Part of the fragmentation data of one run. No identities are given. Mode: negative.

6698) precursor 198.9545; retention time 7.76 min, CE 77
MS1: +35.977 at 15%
High at m/z 198.9550.
Mid at m/z 180.9440 / 163.8422 / 166.0625.

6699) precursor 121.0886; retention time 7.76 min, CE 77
High at m/z 121.0887.
Low at m/z 97.8180 / 40.6312 / 41.3440 / 67.7039.

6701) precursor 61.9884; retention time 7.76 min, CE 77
High at m/z 61.9885.
Low at m/z 45.9935.

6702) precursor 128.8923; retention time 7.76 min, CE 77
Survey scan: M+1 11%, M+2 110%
High at m/z 128.8924.
Low at m/z 61.9262.

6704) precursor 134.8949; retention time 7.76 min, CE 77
High at m/z 134.8949.
Mid at m/z 99.9259.

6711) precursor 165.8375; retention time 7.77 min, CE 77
High at m/z 165.8376.
Low at m/z 76.3943 / 130.0551 / 59.3059 / 99.8369 / 85.1386 / 157.8221 / 82.7344 / 55.6635.

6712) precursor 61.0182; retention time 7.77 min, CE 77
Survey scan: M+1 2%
High at m/z 61.0182.

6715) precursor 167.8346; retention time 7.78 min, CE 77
High at m/z 167.8349.
Mid at m/z 132.8684.
Low at m/z 58.8603 / 41.6483 / 58.7605 / 41.0470.

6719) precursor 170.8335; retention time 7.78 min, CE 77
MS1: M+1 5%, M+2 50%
High at m/z 170.8336.
Low at m/z 74.7746 / 87.5980 / 128.9011.

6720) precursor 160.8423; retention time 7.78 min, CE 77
High at m/z 160.8425.
Low at m/z 102.6340 / 83.2472 / 63.3217 / 83.1351 / 46.3266.

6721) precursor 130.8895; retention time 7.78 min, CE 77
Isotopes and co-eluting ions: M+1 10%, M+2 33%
High at m/z 130.8895.
Low at m/z 87.0452 / 129.0684 / 65.0069.

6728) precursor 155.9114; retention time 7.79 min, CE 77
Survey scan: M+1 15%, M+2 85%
High at m/z 61.9885 / 155.9114.
Low at m/z 45.9936.

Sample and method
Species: Escherichia coli
Instrument: Thermo Orbitrap Exploris 240
Time: 4 h
Strain: clinical isolate
Material: bacterial cell pellet
Dose: 4x MIC
Title: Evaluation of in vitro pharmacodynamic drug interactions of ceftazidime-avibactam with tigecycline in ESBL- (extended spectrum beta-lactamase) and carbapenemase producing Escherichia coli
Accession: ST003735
